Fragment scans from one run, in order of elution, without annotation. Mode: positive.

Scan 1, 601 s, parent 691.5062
Peak m/z:
142.9515,152.1462,177.0057,185.0121,247.1734,253.8485,314.2736,409.1952,449.2412,465.2442,467.2644,468.2550,523.4709,524.3178,535.4998,577.3281,577.3693,578.3558,579.3909,580.4032,689.4478,689.5193
intensity:
70,83,76,67,73,66,87,100,77,124,262,76,120,68,87,84,167,117,999,263,120,540

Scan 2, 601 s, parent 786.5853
Peak m/z:
134.0962,149.0675,151.1471,215.0265,223.0602,316.2432,336.1222,362.3571,427.2589,543.3390,549.4370,550.4710,551.5586,672.4611,674.4487,675.3950,713.2119,742.4770,783.6274,784.1428,784.5728,786.5909
intensity:
55,38,48,47,56,48,48,55,39,48,53,75,44,48,143,47,40,55,53,49,168,999

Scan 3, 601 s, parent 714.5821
Peak m/z:
109.0976,135.1136,195.0009,195.0516,213.1231,222.9424,241.0872,258.2281,299.2634,406.1605,454.2285,465.2000,479.2463,523.4340,523.4888,524.4654,539.2513,545.4312,566.3292,592.3294,670.4057,711.9642
intensity:
122,103,999,144,91,99,280,108,105,96,94,90,106,270,122,129,107,96,102,102,105,151

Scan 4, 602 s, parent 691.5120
Peak m/z:
107.9584,144.0791,146.8987,151.1532,167.9986,201.0006,219.2112,244.0976,298.0519,465.2505,466.2328,467.2163,523.4578,539.9673,577.3594,578.3564,579.3809,580.3881,581.4108,689.4956,689.6742,691.5190
intensity:
31,31,30,29,36,36,31,36,30,53,56,36,36,32,229,61,171,67,30,342,44,999

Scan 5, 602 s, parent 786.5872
Peak m/z:
137.1353,173.1328,357.1420,362.2455,378.0453,506.2910,516.2745,545.2556,546.3473,563.3508,618.4307,628.4340,672.4409,674.4562,674.6599,675.4801,731.5559,783.5972,784.1400,784.5711,784.7608,785.0732
intensity:
277,356,328,280,335,228,259,290,273,228,290,380,342,999,256,563,301,325,380,771,290,439

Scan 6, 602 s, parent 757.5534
Peak m/z:
121.1001,191.0296,195.0047,215.0487,248.0897,258.1096,279.9575,299.2591,301.1295,367.0518,379.1918,432.2437,515.3751,516.3608,603.3588,645.4344,646.4303,723.5058,753.4323,755.4236,755.5327,757.5638
intensity:
91,87,257,100,74,72,72,72,80,85,72,112,104,106,73,229,96,72,90,74,227,999

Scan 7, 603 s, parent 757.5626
Peak m/z:
95.0839,105.0790,117.9431,189.0780,194.9938,195.0402,308.2971,420.8924,431.2224,432.2253,467.2118,515.2891,515.3630,516.3785,566.5578,601.5192,639.4559,645.3439,645.4206,754.4757,755.4637,757.5601
intensity:
113,88,87,72,342,87,91,65,75,89,68,90,145,114,95,67,68,66,81,112,71,999

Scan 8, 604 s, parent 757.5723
Peak m/z:
97.0930,135.0728,156.1453,167.9900,195.0033,271.1080,306.1846,309.0802,330.9714,403.2877,431.2360,432.2244,539.4660,585.4866,594.3976,645.4349,646.4093,691.4711,754.4633,755.4962,755.7648,757.5773
intensity:
126,117,112,118,382,149,154,120,124,120,128,188,118,133,170,177,138,121,129,164,146,999

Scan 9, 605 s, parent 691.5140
Peak m/z:
111.1193,149.1350,173.0806,214.0192,289.2106,353.1124,465.2469,466.2520,468.2747,523.5104,535.4699,537.4926,575.5071,577.2939,577.3687,578.2985,578.3920,579.3879,580.3905,689.3779,689.4199,689.5023
intensity:
89,47,45,56,69,54,95,108,51,68,52,51,53,46,237,51,146,206,107,50,83,999

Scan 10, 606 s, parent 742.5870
Peak m/z:
107.0855,109.1167,126.0550,128.0721,129.0727,170.0793,170.9648,171.0999,176.9889,188.0916,195.0016,198.9678,235.1217,409.3238,419.2235,523.4760,549.4801,551.4843,683.4130,739.4592,740.4313,740.5067
intensity:
95,81,167,316,85,999,119,78,158,781,679,213,90,79,177,115,86,201,184,144,113,169

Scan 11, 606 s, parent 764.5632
Peak m/z:
101.0689,137.1269,152.0720,170.0819,215.0502,259.9529,313.2243,367.1478,387.2444,462.4421,479.0327,508.3239,509.3618,522.2795,522.3264,523.3409,524.3328,593.4050,607.3133,719.5182,719.9460,762.5269
intensity:
418,399,449,500,372,329,283,325,283,348,341,999,372,426,867,399,310,372,348,379,329,445

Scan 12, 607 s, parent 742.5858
Peak m/z:
120.9691,126.0635,128.0701,152.0523,170.0785,171.0790,188.0925,194.9780,195.0024,198.9777,327.0821,401.2350,523.5043,549.4936,551.4965,551.5471,679.9855,683.4863,684.3318,740.4124,740.4584,742.5891
intensity:
125,126,553,106,999,115,255,484,650,176,115,122,130,102,254,112,126,180,112,109,116,109

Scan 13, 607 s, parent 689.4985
Peak m/z:
129.0813,165.0099,173.0947,220.1417,263.1517,345.1708,400.2759,457.1283,465.2433,467.2292,510.4253,522.3620,531.4650,546.4730,549.4247,551.4798,577.3812,578.3943,579.2988,579.3534,619.4565,687.5390
intensity:
253,247,302,270,289,230,266,342,877,233,273,260,427,253,250,230,999,338,247,618,283,273

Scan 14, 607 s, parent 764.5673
Peak m/z:
95.0968,172.1047,173.0774,191.1737,194.9995,198.9674,243.9530,244.2249,246.1520,288.1090,312.1526,313.2649,416.9897,424.2720,434.2383,508.3290,522.3606,579.3843,606.7766,719.5054,720.5281,762.5699
intensity:
496,392,364,372,491,456,408,448,348,340,356,356,400,524,372,416,999,360,360,540,595,372

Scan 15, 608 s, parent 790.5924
Peak m/z:
109.0853,195.0935,241.2110,259.2480,279.1096,299.2655,311.2943,351.2287,374.9615,382.1773,469.0813,525.3846,545.4504,548.4196,575.4262,608.4266,647.2837,786.4135,786.5449,788.4268,788.6159,790.5900
intensity:
194,157,162,164,138,161,133,148,155,144,144,164,161,219,133,138,159,134,366,144,148,999

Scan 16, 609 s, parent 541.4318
Peak m/z:
120.9578,163.1522,167.9957,175.0100,224.2344,234.1320,261.1261,270.9508,283.2988,340.0528,371.0681,374.1966,375.0756,378.3072,400.2982,401.2780,402.2683,402.3039,403.2722,453.1296,467.3808,541.4292
intensity:
128,92,100,110,110,87,799,98,107,88,102,98,111,96,114,999,260,151,92,88,105,976

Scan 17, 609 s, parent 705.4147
Peak m/z:
109.1049,111.1180,123.0859,135.0772,192.1433,194.9580,195.0103,204.0203,243.1667,243.1993,299.2690,300.0743,304.1531,388.1968,462.1809,509.3730,551.5036,552.4801,584.3115,645.4388,645.4957,646.4850
intensity:
484,686,521,415,420,436,505,494,420,494,404,441,580,510,404,542,999,622,441,606,415,431

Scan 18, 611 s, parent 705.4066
Peak m/z:
190.0510,195.0150,286.1615,287.1536,299.0714,304.1536,322.1713,350.1646,434.3003,462.3205,480.3174,481.3294,535.4321,544.2338,551.4590,551.5010,552.5255,592.4760,645.5089,703.4148,703.5118,705.4130
intensity:
47,46,101,49,51,98,217,59,70,49,51,83,47,48,88,49,69,50,90,58,61,999

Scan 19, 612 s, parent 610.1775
Peak m/z:
149.0474,167.0517,221.0776,223.0855,239.0937,240.1082,266.9906,267.0228,281.0515,282.0427,285.0153,299.0654,300.0464,300.0726,301.0799,355.0742,356.0588,356.0803,357.0639,400.9767,401.9884,418.9832
intensity:
81,178,411,87,317,92,214,97,147,158,176,501,127,85,95,999,198,215,137,158,160,118

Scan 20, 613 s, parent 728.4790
Peak m/z:
99.1147,109.0954,120.9557,194.9991,198.9843,325.2992,328.0891,329.1151,432.3462,452.2181,479.2264,537.4737,551.5053,552.5121,557.2620,573.4622,579.3627,580.5589,606.3544,672.4615,683.4467,726.5121
intensity:
146,162,176,999,170,132,157,183,167,189,156,205,160,135,151,184,156,157,160,164,499,148

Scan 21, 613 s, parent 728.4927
Peak m/z:
117.0587,194.9562,194.9951,327.0765,453.1734,453.2316,479.1986,479.2532,535.4919,537.5017,537.5522,552.5217,557.2471,579.3516,580.3594,605.3440,683.3895,683.4390,683.4852,683.5370,684.3896,684.4944
intensity:
124,132,999,298,121,185,193,127,130,179,137,128,130,244,228,248,321,457,285,180,136,135

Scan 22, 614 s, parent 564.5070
Peak m/z:
98.9863,99.1214,142.1384,190.1321,201.0205,231.0860,239.1452,282.2852,292.0450,309.3349,310.3268,355.1385,367.8337,379.3033,392.9542,463.9655,561.3166,561.3541,561.5435,562.3789,562.4155,562.5443
intensity:
999,151,157,165,135,218,141,238,135,145,243,141,148,218,133,141,189,220,163,165,180,151

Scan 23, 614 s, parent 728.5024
Peak m/z:
125.1329,136.1087,178.0334,195.0045,232.0840,431.1363,479.2631,480.2747,489.9519,537.3530,537.5142,563.4500,579.3638,579.3956,580.3225,605.3621,605.3972,671.4780,683.4203,684.4283,705.0134,726.5500
intensity:
94,117,159,999,105,158,212,158,115,103,343,180,176,143,105,182,140,123,675,416,103,122

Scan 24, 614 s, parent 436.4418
Peak m/z:
102.0947,115.9626,125.1000,141.9762,146.9891,157.0365,186.1845,196.0158,264.0681,270.2863,284.2996,298.2947,316.1380,354.3797,355.3007,355.3822,355.6948,356.3858,358.8808,422.8089
intensity:
97,59,62,27,57,40,75,88,46,37,77,77,40,999,59,327,29,115,48,47

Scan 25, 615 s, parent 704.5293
Peak m/z:
190.1277,191.1261,217.1237,245.1080,245.1240,263.1277,276.1657,286.1419,287.1422,304.1505,322.1726,323.1671,350.1535,351.1597,434.2845,435.2910,435.3260,462.2889,463.3329,480.3181,574.4116,592.4030
intensity:
420,144,229,244,291,231,200,887,263,926,999,198,628,270,647,195,122,662,210,238,196,133

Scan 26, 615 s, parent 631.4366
Peak m/z:
123.0702,150.9672,301.1805,355.0422,364.4041,373.1025,392.2115,394.0002,449.2592,449.3189,525.3740,563.4321,563.5389,564.4291,564.5360,573.4570,589.4020,590.4293,622.0051,628.8141,629.4210,629.5143
intensity:
106,111,109,99,92,119,135,83,94,121,99,999,166,277,94,77,77,109,99,183,165,135

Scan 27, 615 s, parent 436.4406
Peak m/z:
116.9941,139.0958,141.0788,149.1443,189.2241,215.2203,228.0162,354.3742,355.3716,356.3677
intensity:
154,152,112,107,124,95,49,999,318,109

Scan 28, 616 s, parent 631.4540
Peak m/z:
110.0960,163.1012,182.9482,205.1202,231.0798,301.1323,309.0852,309.1136,334.2907,353.2484,359.0298,501.3953,563.4028,563.4643,563.5654,564.4742,565.4859,589.4243,621.9763,622.0314,629.4125,629.4652
intensity:
93,119,70,69,143,74,75,74,83,110,76,68,236,999,71,599,90,79,72,118,150,166

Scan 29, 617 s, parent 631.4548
Peak m/z:
100.9751,115.9620,123.0151,136.1095,150.0978,160.1159,182.0079,202.0428,207.0065,231.9995,257.0648,449.2200,449.2682,563.4601,564.4011,564.4702,589.4375,629.4098,629.4589,629.5295,629.5638,631.4569
intensity:
77,85,87,96,105,89,75,82,83,86,73,95,124,999,173,478,159,184,233,116,85,118

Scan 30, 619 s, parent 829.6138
Peak m/z:
139.0996,149.0577,170.9621,183.1438,198.9781,231.1130,246.0828,247.1253,253.2015,273.1163,299.1612,318.1891,374.1078,663.5231,668.1389,702.4676,705.4092,763.4987,772.9852,809.4873,827.7241,829.6135
intensity:
98,67,87,55,70,52,57,57,68,71,65,72,54,70,55,56,51,56,59,55,70,999

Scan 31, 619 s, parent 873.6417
Peak m/z:
117.0690,184.0815,270.1613,294.9447,307.2721,308.2391,335.0309,387.3130,534.2938,552.3453,567.2512,618.0220,655.0553,678.4042,709.4573,793.9214,828.4821,831.4966,871.5633,871.6521,872.0087,872.1155
intensity:
999,515,390,601,468,827,437,687,554,382,523,913,468,390,507,507,531,429,640,695,577,492

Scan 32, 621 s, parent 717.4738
Peak m/z:
150.8923,151.1720,177.1529,194.9982,195.9977,215.0444,223.1439,333.1309,401.2211,402.2072,466.3574,470.4844,475.2426,523.4381,523.4781,524.4802,526.5151,561.4647,626.5051,663.4237,715.5248,717.4772
intensity:
84,80,96,999,106,77,91,74,90,85,86,77,90,210,211,100,81,80,98,74,76,124

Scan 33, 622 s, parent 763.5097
Peak m/z:
97.0715,101.0703,102.0836,102.1223,102.1348,103.1282,222.9819,496.2942,554.3716,609.2775,663.4864,664.2584,664.3275,666.2988,677.3184,677.9674,706.4563,719.4472,720.3741,721.4116,759.2853,759.5678
intensity:
64,999,87,103,145,62,40,73,42,59,40,37,58,41,40,39,48,39,38,40,41,39

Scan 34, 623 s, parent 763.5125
Peak m/z:
97.0776,98.0749,100.8835,101.0707,102.0702,363.2550,495.2707,496.2791,530.2523,535.9844,551.3324,553.2122,591.2325,591.3701,607.4014,641.5444,663.4351,664.3162,665.2461,693.4145,760.4880,760.7349
intensity:
83,109,53,999,119,86,113,85,46,45,111,57,59,91,54,57,53,77,62,51,47,45

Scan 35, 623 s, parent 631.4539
Peak m/z:
108.0808,115.9661,117.9602,189.0045,190.1646,207.0174,223.1440,265.2020,299.2563,300.2556,321.2573,333.1615,353.0220,440.3758,451.4575,563.4620,564.4609,621.9825,622.0294,622.9882,628.0671,629.4545
intensity:
104,89,117,88,113,111,92,119,187,159,127,128,110,88,100,999,347,106,114,110,137,270

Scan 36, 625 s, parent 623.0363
Peak m/z:
246.9321,256.0096,287.9470,309.9386,311.9331,311.9636,331.9780,351.9618,393.9677,413.9077,455.9132,476.0020,477.9716,478.9473,539.9159,540.0093,541.0353,557.9708,558.0327,619.3653,620.5147,623.0330
intensity:
129,129,144,128,188,138,143,139,279,178,155,416,316,129,194,999,129,235,251,213,184,685

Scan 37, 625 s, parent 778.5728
Peak m/z:
111.0194,170.0741,172.9284,206.9680,218.0603,226.1159,238.9853,240.0843,319.2457,353.2473,418.8745,467.1985,508.1826,508.2271,508.3329,509.2711,509.3469,536.3694,536.9915,537.9520,612.3713,624.2036
intensity:
999,987,490,412,757,424,490,418,503,557,496,612,527,551,775,715,793,527,600,448,424,466

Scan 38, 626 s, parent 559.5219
Peak m/z:
115.9641,117.9453,121.9259,184.0935,201.1104,217.0885,222.1223,260.1710,260.2746,262.1380,276.1466,290.0707,337.1984,444.3510,469.3415,505.2812,521.2994,541.1295,542.5267,546.6794,557.4421,557.6138
intensity:
573,801,514,732,692,524,475,554,494,692,831,880,791,405,484,613,999,376,593,445,494,752

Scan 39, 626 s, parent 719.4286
Peak m/z:
194.9441,194.9780,195.0061,195.9961,299.2324,299.2801,383.1455,439.2331,495.2440,496.3072,523.4794,545.4808,551.2888,551.3300,607.3931,608.3984,663.4684,664.4687,715.6250,716.2827,717.4722,719.4319
intensity:
93,200,810,70,75,64,68,113,106,84,141,70,72,186,198,73,134,146,101,67,175,999

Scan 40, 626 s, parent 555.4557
Peak m/z:
196.1187,210.9541,261.1106,266.9887,356.0786,401.2679,415.2808,487.0361,507.4408,552.5422,553.4242
intensity:
786,584,553,818,754,510,638,999,574,606,680

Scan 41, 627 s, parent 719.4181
Peak m/z:
95.0797,153.1203,176.9899,194.9990,196.0093,239.1861,242.0421,270.1485,289.1283,337.2983,495.2548,523.4708,524.4609,551.2575,551.3214,561.5063,563.4666,607.3871,631.2671,644.5075,717.4584,719.4130
intensity:
81,67,153,999,90,66,62,70,67,83,213,113,68,62,209,62,110,173,77,64,197,719

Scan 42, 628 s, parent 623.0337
Peak m/z:
269.9224,269.9445,288.2313,289.9548,331.9493,353.9553,393.9651,395.9738,413.9486,414.9377,415.9801,455.9875,475.9927,477.9915,539.9987,540.1073,541.0120,553.3699,558.0215,559.0184,621.4042,623.0300
intensity:
143,140,123,150,132,226,444,133,132,133,241,157,250,319,976,129,151,125,178,212,133,999

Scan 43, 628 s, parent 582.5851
Peak m/z:
135.9705,180.0149,187.1478,189.1570,233.0141,254.2496,281.2948,282.2775,283.2768,299.3027,299.3408,300.3046,309.3391,311.3304,417.3300,423.2825,514.3608,515.2968,537.5126,537.5637,539.2701,580.4839
intensity:
54,65,62,32,47,42,252,999,135,573,44,100,47,58,47,42,53,57,95,33,44,61

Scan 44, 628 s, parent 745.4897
Peak m/z:
144.0658,150.1239,167.9949,176.9828,195.0042,433.2208,447.2473,551.5074,552.4963,552.5259,572.2950,685.4227,686.4873,697.4383,732.2926,741.5141,741.5784,742.4941,742.5967,743.4761,743.5129,745.4935
intensity:
53,45,55,43,999,52,83,117,69,53,62,60,55,77,55,191,54,126,90,65,80,108

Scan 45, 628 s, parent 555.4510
Peak m/z:
167.9743,192.1881,244.0290,244.1221,254.2412,261.1150,401.2826,415.2875,416.2832,433.2647,444.9615,515.4127,516.9686,552.5422,553.3721,553.5101,553.8662,555.4572
intensity:
150,163,152,169,209,198,252,182,154,198,141,165,172,119,176,169,319,999

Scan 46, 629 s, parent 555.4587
Peak m/z:
117.9547,118.0785,147.0609,162.9732,167.9819,205.0551,260.9968,287.1824,303.2946,358.0251,380.3454,382.1738,401.2410,401.2972,405.2597,415.3015,415.3666,416.2770,416.3163,450.9377,510.0911,515.4167
intensity:
431,420,542,473,420,494,388,510,303,276,431,383,473,999,250,755,558,260,244,282,276,340

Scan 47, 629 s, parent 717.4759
Peak m/z:
97.1010,133.0992,137.1551,192.0769,195.0011,196.0059,197.0090,225.0530,311.2507,318.1618,338.0255,380.0035,419.2140,451.3737,453.3533,470.2483,478.2698,510.9492,523.4737,546.4274,563.4630,572.2627
intensity:
105,56,49,44,999,109,56,55,53,73,56,57,118,54,46,46,43,64,267,44,44,58

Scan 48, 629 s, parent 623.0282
Peak m/z:
127.9930,149.0159,191.9576,267.9380,331.9507,352.9546,391.9633,393.9734,395.9818,413.9914,414.9804,415.9632,415.9773,416.9593,435.9870,475.9768,477.9837,511.1798,540.0115,541.0070,541.0269,558.0275
intensity:
139,134,138,181,200,150,223,212,209,335,237,168,217,200,150,212,447,149,999,202,231,283

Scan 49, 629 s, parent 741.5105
Peak m/z:
95.0845,119.0544,120.9840,165.1121,168.0021,175.0837,178.1725,191.0292,194.9999,198.9716,216.9794,257.1950,417.2622,462.1976,467.2434,549.5026,551.4824,587.5125,679.9184,739.4414,739.4912,739.5794
intensity:
166,170,173,147,187,160,149,130,999,609,181,138,138,129,126,161,163,138,129,370,310,167

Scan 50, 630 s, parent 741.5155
Peak m/z:
167.9934,177.0010,195.0049,198.9766,216.9814,246.1642,289.2007,299.2473,367.1352,424.1993,433.1813,476.2516,478.4048,523.4767,549.4928,551.4995,573.3492,685.4351,722.4630,739.3863,739.4509,741.5145
intensity:
132,168,488,390,117,97,80,85,105,84,90,110,91,128,93,98,92,94,81,180,242,999

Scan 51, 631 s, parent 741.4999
Peak m/z:
141.1237,163.1487,173.1421,176.0518,194.9932,195.0132,198.9646,198.9969,287.1853,299.2497,311.2587,434.2220,451.1778,467.1598,478.3758,498.3374,527.4108,585.4310,595.3879,697.4163,739.4262,739.4808
intensity:
173,173,156,165,442,670,592,474,196,144,213,206,140,156,140,136,146,136,142,307,999,186

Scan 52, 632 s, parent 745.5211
Peak m/z:
109.1067,177.1699,194.9505,195.0086,197.0008,327.3081,429.2722,447.2613,551.4775,552.5003,686.5629,697.5352,741.5667,741.6061,742.0936,742.4217,742.5033,742.5286,743.4376,743.5368,743.6100,745.5202
intensity:
130,128,102,999,96,108,97,155,105,99,112,110,161,100,96,117,198,297,178,148,142,109

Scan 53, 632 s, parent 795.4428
Peak m/z:
111.0717,169.0161,207.0671,247.0503,257.1400,308.3144,309.1437,319.0635,346.0918,455.0082,567.4852,610.2987,705.3853,735.5388,739.4368,755.5173,792.4377,793.4480,793.5471,793.5930,793.6340,795.4429
intensity:
79,77,78,114,65,76,78,79,81,96,70,65,82,68,70,79,67,94,108,74,64,999

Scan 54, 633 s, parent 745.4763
Peak m/z:
113.1275,123.1167,133.0618,176.9720,194.9974,195.9932,196.9916,207.2073,239.1145,429.2328,433.2362,447.2367,551.4725,551.5003,573.4747,578.4606,741.4548,741.5027,742.4942,743.4728,743.5740,745.4810
intensity:
68,72,70,72,999,65,62,108,66,90,81,98,122,153,82,62,135,65,165,93,70,152

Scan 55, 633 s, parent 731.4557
Peak m/z:
176.9912,194.9970,195.9972,196.9934,199.9748,206.0112,219.2095,235.2319,405.3654,535.4593,537.4777,538.4493,573.4843,597.4622,664.5319,671.4268,686.1393,686.4017,686.4579,686.7903,691.6271,727.9482
intensity:
192,999,145,73,75,128,126,94,89,119,112,73,140,84,74,99,95,96,71,78,73,124

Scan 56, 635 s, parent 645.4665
Peak m/z:
97.0965,109.1015,117.9614,125.0832,170.1287,207.0830,209.1062,225.0907,285.1223,287.1975,296.2155,319.1453,362.1840,375.2529,397.1500,577.4789,577.6116,578.4928,579.4013,579.4437,579.5046,642.4733
intensity:
29,37,34,30,29,37,40,42,38,36,31,36,29,32,39,999,32,262,29,34,123,35

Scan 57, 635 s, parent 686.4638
Peak m/z:
115.9542,120.9677,125.1257,164.0096,175.0312,178.0207,210.9315,215.0328,219.2114,319.1808,423.1285,509.4552,509.5066,516.8383,523.3950,523.4970,578.4084,616.4685,643.4366,649.4127,649.5117,686.4628
intensity:
215,275,221,499,161,217,183,156,172,150,293,246,186,154,201,454,199,181,201,188,154,999

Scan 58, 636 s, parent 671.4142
Peak m/z:
158.9719,166.0982,173.0787,191.0606,240.2491,256.1797,306.9669,307.0793,343.2182,387.2834,501.2836,577.1819,591.4840,603.4471,613.5333,649.5372,654.5540,668.5759,669.0490,669.5620,669.5980,671.4139
intensity:
187,191,199,103,170,135,72,144,121,70,117,181,142,105,86,113,121,115,160,98,117,999

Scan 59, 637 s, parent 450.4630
Peak m/z:
102.0804,163.9967,186.1748,208.2011,228.9876,326.3313,361.3290,368.3846,369.3423,369.3877,369.4122,370.3891,371.3363,446.8428,447.2930
intensity:
54,34,29,42,46,24,24,999,38,122,131,33,26,29,28

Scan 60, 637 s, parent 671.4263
Peak m/z:
124.0878,233.1142,295.1016,319.1018,386.3056,458.1624,485.3731,543.5026,548.2961,591.4894,608.9543,628.9968,630.4455,641.1342,657.3248,658.9510,667.4641,669.4819,669.5535,669.6074,669.9091,671.4229
intensity:
267,168,154,142,128,142,135,146,184,135,184,142,142,132,220,123,142,137,368,137,371,999

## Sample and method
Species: Trachymyrmex septentrionalis fungus garden (with Leucoagaricus fungus)
Mass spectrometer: maXis
This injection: latitude and longitude as deposited: 34.68 N, 78.60 W; health: healthy; method: UPLC C18 reversed phase, maXis Q-TOF, ESI positive; extract: dichloromethane-methanol 2:1; material: fungus garden; setting: North Carolina (colony collection site)
Study: Fungus-growing T. septentrionalis Gardens Extracts LC-MS/MS
